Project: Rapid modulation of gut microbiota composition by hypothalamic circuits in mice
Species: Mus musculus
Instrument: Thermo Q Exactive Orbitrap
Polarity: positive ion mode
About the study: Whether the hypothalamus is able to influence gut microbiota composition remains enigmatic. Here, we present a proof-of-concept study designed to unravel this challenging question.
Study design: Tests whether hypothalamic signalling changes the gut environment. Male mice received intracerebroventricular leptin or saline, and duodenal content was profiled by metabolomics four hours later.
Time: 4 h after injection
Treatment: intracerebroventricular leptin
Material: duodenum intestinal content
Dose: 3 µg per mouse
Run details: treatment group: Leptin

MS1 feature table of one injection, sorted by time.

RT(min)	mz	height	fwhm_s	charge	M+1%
7.41	75.0998	1.1e5	33	-	-
7.41	380.2174	1.1e5	16	-	-
7.41	171.0764	6.7e4	32	-	-
7.41	170.0923	6.2e4	36	-	-
7.41	294.2269	5.9e4	29	-	-
7.41	120.1019	5.8e4	26	-	-
7.41	182.1540	5.0e4	33	-	-
7.41	195.0876	4.4e4	95	-	-
7.41	175.1077	3.7e4	29	-	-
7.47	505.1928	1.7e6	13	1	23
7.47	222.0971	1.7e6	13	-	-
7.47	362.2090	1.4e6	20	1	16
7.47	221.0953	1.3e6	20	-	-
7.47	204.0866	1.2e6	13	-	-
7.47	443.2246	9.7e5	10	-	-
7.47	267.1449	5.1e5	13	-	-
7.47	73.0761	4.0e5	13	-	-
7.47	572.1432	3.9e5	13	-	-
7.47	70.0652	2.6e5	20	-	-
7.47	144.0656	2.2e5	59	-	-
7.47	529.2613	2.1e5	13	-	-
7.47	165.1021	1.9e5	26	-	-
7.47	126.0550	1.4e5	62	-	-
7.47	315.1655	1.1e5	20	-	-
7.47	501.2666	9.5e4	20	-	-
7.47	157.0971	8.3e4	26	-	-
7.47	810.5991	6.4e4	16	-	-
7.47	123.0854	6.4e4	49	-	-
7.47	220.1001	6.2e4	16	-	-
7.47	140.0706	5.5e4	46	-	-
7.47	131.0926	4.8e4	16	-	-
7.47	72.0445	3.9e4	39	-	-
7.52	118.0862	1.5e6	49	-	-
7.52	72.0808	6.7e5	33	-	-
7.52	81.0473	1.5e5	59	-	-
7.52	110.0600	8.7e4	55	-	-
7.52	126.0913	3.7e4	52	-	-
7.58	130.1590	1.6e6	55	-	-
7.58	415.2912	1.2e6	16	1	18
7.58	413.2755	9.4e5	13	1	25
7.58	118.1226	7.9e5	20	-	-
7.58	279.0794	5.9e5	10	-	-
7.58	122.0964	4.6e5	42	-	-
7.58	532.2935	2.9e5	13	-	-
7.58	86.0599	2.9e5	59	-	-
7.58	514.3594	2.1e5	42	-	-
7.58	298.1758	2.0e5	16	-	-
7.58	141.1022	1.4e5	62	-	-
7.58	148.0968	1.4e5	52	-	-
7.58	129.1021	9.9e4	59	-	-
7.58	246.1697	9.0e4	29	-	-
7.58	181.9883	4.2e4	29	-	-
7.63	466.3289	1.8e6	10	1	26
7.63	464.3133	6.0e5	13	-	-
7.63	318.1808	5.9e5	13	-	-
7.63	344.3157	4.7e5	10	-	-
7.63	83.0526	9.7e4	59	-	-
7.69	314.2069	1.7e6	13	1	15
7.69	83.0807	4.6e5	26	-	-
7.69	500.3041	1.7e5	16	-	-
7.69	445.2472	1.5e5	13	-	-
7.69	265.1381	1.2e5	19	-	-
7.69	106.0523	1.1e5	20	-	-
7.69	81.0642	7.0e4	105	-	-
7.69	141.9583	6.9e4	36	-	-
7.69	68.0496	6.1e4	62	-	-
7.69	324.2896	6.0e4	75	-	-
7.69	89.0791	5.7e4	33	-	-
7.69	80.0368	5.7e4	52	-	-
7.74	118.0862	1.4e6	16	1	8
7.74	83.0629	1.2e6	29	-	-
7.74	146.1175	7.6e5	19	-	-
7.74	101.0597	6.9e5	13	-	-
7.74	768.5535	6.7e5	13	1	53
7.74	318.1907	6.0e5	13	-	-
7.74	508.3395	5.9e5	13	-	-
7.74	88.0392	4.5e5	55	-	-
7.74	348.1947	3.2e5	20	-	-
7.74	376.3206	2.0e5	102	-	-
7.74	156.1383	2.0e5	52	-	-
7.74	86.0962	1.7e5	19	-	-
7.74	79.0416	1.7e5	72	-	-
7.74	83.0488	1.5e5	16	-	-
7.74	111.0553	1.3e5	52	-	-
7.74	143.0816	1.1e5	49	-	-
7.74	110.5217	1.1e5	62	-	-
7.74	89.5066	1.0e5	49	-	-
7.74	167.0895	1.0e5	23	-	-
7.74	151.0964	8.9e4	49	-	-
7.74	213.1596	8.3e4	43	-	-
7.74	152.1070	7.8e4	55	-	-
7.74	780.3956	7.7e4	13	-	-
7.74	532.3134	7.2e4	36	-	-
7.74	112.0757	7.0e4	62	-	-
7.74	117.0658	6.9e4	46	-	-
7.74	131.1178	6.8e4	66	-	-
7.74	269.1072	6.7e4	46	-	-
7.79	493.2805	1.6e6	13	1	29
7.79	148.0426	1.4e6	39	-	-
7.79	84.0574	1.3e6	33	-	-
7.79	160.0800	8.9e5	16	-	-
7.79	110.0200	8.9e5	59	-	-
7.79	304.1022	8.3e5	19	-	-
7.79	376.2227	8.2e5	16	1	16
7.79	297.1261	5.4e5	13	-	-
7.79	274.1757	5.2e5	16	-	-
7.79	204.1229	5.2e5	13	-	-
7.79	122.0270	4.2e5	43	-	-
7.79	506.3237	2.9e5	16	-	-
7.79	160.1899	2.7e5	16	-	-
7.79	66.0340	2.6e5	62	-	-
7.79	360.1943	2.5e5	23	-	-
7.79	171.1491	2.4e5	55	-	-
7.79	206.0845	2.3e5	23	-	-
7.79	76.0394	2.2e5	88	-	-
7.79	201.1231	2.1e5	16	-	-
7.79	128.0705	2.0e5	23	-	-
7.79	152.0647	1.8e5	82	-	-
7.79	150.0583	1.6e5	69	-	-
7.79	225.0980	1.6e5	85	-	-
7.79	113.0708	1.5e5	55	-	-
7.79	288.1802	1.4e5	13	-	-
7.79	332.2066	1.2e5	23	-	-
7.79	344.2275	1.1e5	65	-	-
7.79	166.0804	1.1e5	33	-	-
7.79	103.9552	1.1e5	39	-	-
7.79	130.5332	9.9e4	33	-	-
7.79	82.0527	9.7e4	187	-	-
7.79	357.3553	9.7e4	85	-	-
7.79	69.0448	8.6e4	42	-	-
7.79	200.1280	7.9e4	23	-	-
7.79	150.0775	7.8e4	55	-	-
7.79	93.0448	7.4e4	85	-	-
7.79	127.0502	7.3e4	115	-	-
7.79	169.0970	6.9e4	62	-	-
7.79	132.0655	6.3e4	82	-	-
7.79	143.1179	6.0e4	36	-	-
7.79	158.1175	5.9e4	98	-	-
7.85	394.1792	9.2e5	16	-	-
7.85	435.2599	8.6e5	13	-	-
7.85	352.1650	7.7e5	10	-	-
7.85	64.0160	3.3e5	36	-	-
7.85	105.0423	3.0e5	52	-	-
7.85	459.2631	2.5e5	16	-	-
7.85	401.2100	2.2e5	13	-	-
7.85	359.1443	2.1e5	13	-	-
7.85	447.2622	1.7e5	19	-	-
7.85	459.3171	1.4e5	26	-	-
7.85	115.0865	1.3e5	55	-	-
7.85	226.1184	1.3e5	82	-	-
7.85	369.3508	1.1e5	23	-	-
7.85	88.1119	1.0e5	52	-	-
7.85	168.0653	9.8e4	29	-	-
7.85	306.2788	8.7e4	62	-	-
7.85	153.0657	8.4e4	29	-	-
7.85	526.3595	8.2e4	42	-	-
7.85	83.0733	8.2e4	52	-	-
7.85	139.0865	7.9e4	62	-	-
7.85	212.1491	7.8e4	16	-	-
7.85	209.0920	7.2e4	98	-	-
7.85	109.5216	5.8e4	62	-	-
7.85	544.3701	5.3e4	23	-	-
7.85	115.0632	4.7e4	33	-	-
7.90	316.1750	1.8e6	16	1	16
7.90	102.0913	1.7e6	39	1	7
7.90	206.0446	1.0e6	13	-	-
7.90	449.2755	5.9e5	13	-	-
7.90	343.2950	4.1e5	13	-	-
7.90	138.0913	3.3e5	13	-	-
7.90	542.3551	2.1e5	10	-	-
7.90	546.3285	1.5e5	13	-	-
7.90	111.0917	7.0e4	36	-	-
7.96	74.0964	1.5e6	20	-	-
7.96	401.2754	1.3e6	13	1	24
7.96	118.0862	1.3e6	17	-	-
7.96	88.0757	1.2e6	42	-	-
7.96	182.9851	1.0e6	43	-	-
7.96	90.0549	8.7e5	33	-	-
7.96	425.2754	8.5e5	13	1	23
7.96	759.5720	4.9e5	46	-	-
7.96	141.1135	4.7e5	36	-	-
7.96	120.0807	3.0e5	26	-	-
7.96	445.3013	2.5e5	17	-	-
7.96	79.9898	1.9e5	56	-	-
7.96	427.2256	1.7e5	13	-	-
7.96	195.1227	1.5e5	62	-	-
7.96	194.1174	1.5e5	26	-	-
7.96	184.9855	1.3e5	36	-	-
7.96	102.1277	1.3e5	29	-	-
7.96	125.0710	1.3e5	59	-	-
7.96	486.3284	1.0e5	26	-	-
7.96	130.0612	8.8e4	36	-	-
7.96	155.0814	8.0e4	59	-	-
7.96	96.0574	7.3e4	66	-	-
7.96	180.9896	7.2e4	17	-	-
7.96	106.0526	7.0e4	20	-	-
7.96	126.0661	6.9e4	23	-	-
7.96	162.0761	6.8e4	59	-	-
7.96	179.0637	5.7e4	13	-	-
7.96	181.9882	5.1e4	17	-	-
8.01	512.3438	6.3e5	10	-	-
8.01	108.0682	6.3e5	108	-	-
8.01	79.0291	6.3e5	56	-	-
8.01	334.1789	4.6e5	17	-	-
8.01	83.0406	4.2e5	36	-	-
8.01	124.0757	2.8e5	10	-	-
8.01	433.2470	2.4e5	17	-	-
8.01	224.0115	1.2e5	53	-	-
8.01	197.0008	1.2e5	20	-	-
8.01	488.2290	1.1e5	10	-	-
8.01	487.3122	1.1e5	17	-	-
8.01	155.1178	9.5e4	33	-	-
8.01	134.0811	8.4e4	13	-	-
8.01	81.0252	7.0e4	72	-	-
8.01	111.0202	6.4e4	23	-	-
8.01	154.0611	5.9e4	17	-	-
8.01	140.0706	4.7e4	17	-	-
8.07	408.2489	2.4e5	20	-	-
8.07	152.0569	2.4e5	23	-	-
8.12	796.5833	7.5e5	14	-	-
8.12	413.2754	6.6e5	13	-	-
8.12	346.2331	5.7e5	27	1	22
8.12	794.6040	4.9e5	13	1	51
8.12	431.2859	1.0e5	24	-	-
8.12	140.0817	8.7e4	69	-	-
8.12	83.0696	6.5e4	20	-	-
8.18	61.0399	1.7e6	17	-	-
8.18	387.2597	9.0e5	14	-	-
8.18	217.1544	8.4e5	10	-	-
8.18	350.2070	3.4e5	20	-	-
8.18	76.0757	2.8e5	20	-	-
8.18	769.5555	1.8e5	17	-	-
8.24	768.5880	1.8e6	10	1	43
8.24	399.2597	7.3e5	13	1	21
8.24	116.1069	7.2e5	17	-	-
8.24	770.5670	5.2e5	13	-	-
8.24	86.9492	4.9e5	10	-	-
8.24	263.1386	4.5e5	10	-	-
8.24	798.5958	2.2e5	10	-	-
8.24	184.0647	1.2e5	20	-	-
8.29	175.1100	1.6e6	10	-	-
8.29	144.0807	1.5e6	10	-	-
8.29	772.5839	1.2e6	17	1	36
8.29	118.0650	7.0e5	10	-	-
8.29	87.5103	5.2e5	10	-	-
8.29	744.5528	3.6e5	10	-	-
8.29	189.6401	3.5e5	13	-	-
8.29	92.0016	2.4e5	26	-	-
8.29	443.2859	2.1e5	17	-	-
8.29	184.0723	1.3e5	20	-	-
8.40	732.5524	6.2e5	16	1	43
8.46	104.1126	1.6e6	16	-	-
8.46	861.6676	1.4e6	17	1	47
8.46	746.6044	7.3e5	16	1	36
8.46	889.6998	7.1e5	10	-	-
8.46	215.1387	6.4e5	23	-	-
8.46	336.1912	5.9e5	33	-	-
8.46	744.5887	5.1e5	19	1	48
8.46	307.2223	3.7e5	17	-	-
8.46	815.6330	2.2e5	23	-	-
8.51	734.5684	1.8e6	16	1	50
8.51	209.0918	1.7e6	9	-	-
8.51	442.2656	1.3e6	13	-	-
8.51	429.2701	1.0e6	16	1	33
8.51	530.2969	6.9e5	13	-	-
8.51	425.2751	6.5e5	16	-	-
8.51	800.6153	5.2e5	29	1	37
8.56	782.5687	1.4e6	19	1	49
8.56	385.2438	1.4e6	19	1	30
8.56	148.1331	1.1e6	9	-	-
8.56	810.5994	7.6e5	16	1	50
8.56	240.1086	7.5e5	9	-	-
8.56	75.0310	6.7e5	13	-	-
8.56	148.0426	5.7e5	74	-	-
8.56	417.2335	4.7e5	13	-	-
8.56	290.1594	4.6e5	26	-	-
8.56	463.2541	4.2e5	13	-	-
8.56	141.1233	3.1e5	19	-	-
8.56	529.3344	3.1e5	13	-	-
8.56	120.0654	2.1e5	35	-	-
8.56	85.0281	1.9e5	23	-	-
8.61	134.0810	1.5e6	10	-	-
8.61	204.1188	1.2e6	19	-	-
8.61	110.0199	6.9e5	35	-	-
8.61	326.2068	6.4e5	22	-	-
8.61	74.0600	4.8e5	51	-	-
8.61	72.0807	4.7e5	19	-	-
8.61	360.2122	3.4e5	35	-	-
8.61	360.1911	2.7e5	13	-	-
8.61	417.2702	2.1e5	16	-	-
8.61	70.0649	1.9e5	22	-	-
8.61	130.1225	1.4e5	32	-	-
8.67	811.6676	1.7e6	10	1	48
8.67	470.2969	1.6e6	13	1	23
8.67	100.0756	1.6e6	19	-	-
8.67	118.0861	1.4e6	22	-	-
8.67	144.9821	1.3e6	26	-	-
8.67	61.0398	1.2e6	16	-	-
8.67	74.0964	1.2e6	22	-	-
8.67	182.9849	8.7e5	26	-	-
8.67	484.3120	8.3e5	10	-	-
8.67	320.1632	7.9e5	19	-	-
8.67	785.6514	6.7e5	10	-	-
8.67	112.0504	5.8e5	13	-	-
8.67	146.9803	5.5e5	22	-	-
8.67	88.0757	4.8e5	29	-	-
8.67	496.3124	3.7e5	10	-	-
8.67	147.1145	3.2e5	16	-	-
8.67	66.0340	2.5e5	52	-	-
8.67	504.2823	2.2e5	26	-	-
8.67	374.2277	2.1e5	26	-	-
8.67	79.9897	1.9e5	19	-	-
8.67	445.2652	1.6e5	19	-	-
8.67	490.2655	1.4e5	16	-	-
8.67	87.0439	1.3e5	13	-	-
8.72	132.0611	1.7e6	10	-	-
8.72	300.1913	1.6e6	16	1	17
8.72	302.1494	1.4e6	13	1	16
8.72	403.2542	1.2e6	16	1	19
8.72	731.6052	1.1e6	13	1	51
8.72	132.0922	5.2e5	26	-	-
8.72	407.2285	4.7e5	10	-	-
8.72	759.6329	4.0e5	13	-	-
8.72	205.1187	2.9e5	23	-	-
8.72	106.0521	1.2e5	29	-	-
8.78	318.2019	1.0e6	10	-	-
8.78	345.2126	8.8e5	13	-	-
8.78	235.1107	6.3e5	16	-	-
8.78	79.0290	5.4e5	29	-	-
8.78	184.0645	2.9e5	16	-	-
8.78	194.0481	1.2e5	49	-	-
8.78	101.0709	1.0e5	42	-	-
8.78	472.3132	9.7e4	13	-	-
8.83	84.0807	1.2e6	29	-	-
8.83	359.2282	9.4e5	29	-	-
8.83	442.2655	6.0e5	13	-	-
8.83	403.2002	5.5e5	13	-	-
8.83	415.2545	5.4e5	19	-	-
8.83	67.0417	5.2e5	32	-	-
8.83	330.2017	4.6e5	13	-	-
8.83	350.1738	3.6e5	10	-	-
8.83	500.3075	3.5e5	26	-	-
8.83	364.1871	1.4e5	29	-	-
8.83	300.2005	8.6e4	23	-	-
8.83	131.1623	7.2e4	75	-	-
8.88	144.0807	1.5e6	19	-	-
8.88	118.0861	1.4e6	16	-	-
8.88	132.0810	1.4e6	10	-	-
8.88	114.0913	1.2e6	26	-	-
8.88	118.0650	1.2e6	16	-	-
8.88	84.0574	9.9e5	141	-	-
8.88	389.2389	6.9e5	23	1	11
8.88	60.0810	6.6e5	19	-	-
8.88	72.0808	5.7e5	32	-	-
8.88	391.2002	5.6e5	13	-	-
8.88	246.1331	4.3e5	16	-	-
8.88	112.0756	3.4e5	23	-	-
8.88	359.1030	2.9e5	16	-	-
8.88	560.3079	2.8e5	16	-	-
8.88	86.0599	2.6e5	13	-	-
8.88	115.0866	2.0e5	68	-	-
8.88	70.0651	1.7e5	19	-	-
8.88	192.1018	1.5e5	19	-	-
8.88	69.0448	1.2e5	23	-	-
8.88	83.0510	6.6e4	23	-	-
8.88	179.0636	6.2e4	52	-	-
8.94	274.1757	9.9e5	26	1	10
8.94	184.0721	9.1e5	19	-	-
8.94	91.0947	7.6e5	13	-	-
8.94	417.2340	7.0e5	20	-	-
8.94	176.1280	5.5e5	19	-	-
8.94	186.1124	4.9e5	26	-	-
8.94	114.0549	4.6e5	13	-	-
8.94	431.2494	1.8e5	20	-	-
8.94	150.0581	1.8e5	26	-	-
8.94	83.0683	8.3e4	45	-	-
8.99	100.0756	1.8e6	16	-	-
8.99	538.3858	1.5e6	13	-	-
8.99	550.3859	8.0e5	10	-	-
8.99	223.1075	5.0e5	13	-	-
8.99	659.3388	4.8e5	16	1	31
8.99	377.1846	1.9e5	20	-	-
9.05	512.3066	3.6e5	13	-	-
9.05	433.2651	3.1e5	16	-	-
9.05	478.3281	2.8e5	10	-	-
9.05	460.2757	1.3e5	26	-	-
9.05	534.3279	8.2e4	36	-	-
9.10	630.3081	1.2e6	13	1	26
9.10	267.1335	7.7e5	16	-	-
9.10	83.0579	7.4e5	39	-	-
9.10	83.0581	6.4e5	23	-	-
9.10	486.2908	2.8e5	16	-	-
9.10	83.0812	2.8e5	75	-	-
9.10	219.1338	2.2e5	13	-	-
9.10	647.3345	2.2e5	13	-	-
9.10	329.3238	2.1e5	45	-	-
9.10	498.2870	1.5e5	13	-	-
9.10	143.0815	1.3e5	55	-	-
9.10	84.0443	7.1e4	29	-	-
9.10	85.0606	6.9e4	26	-	-
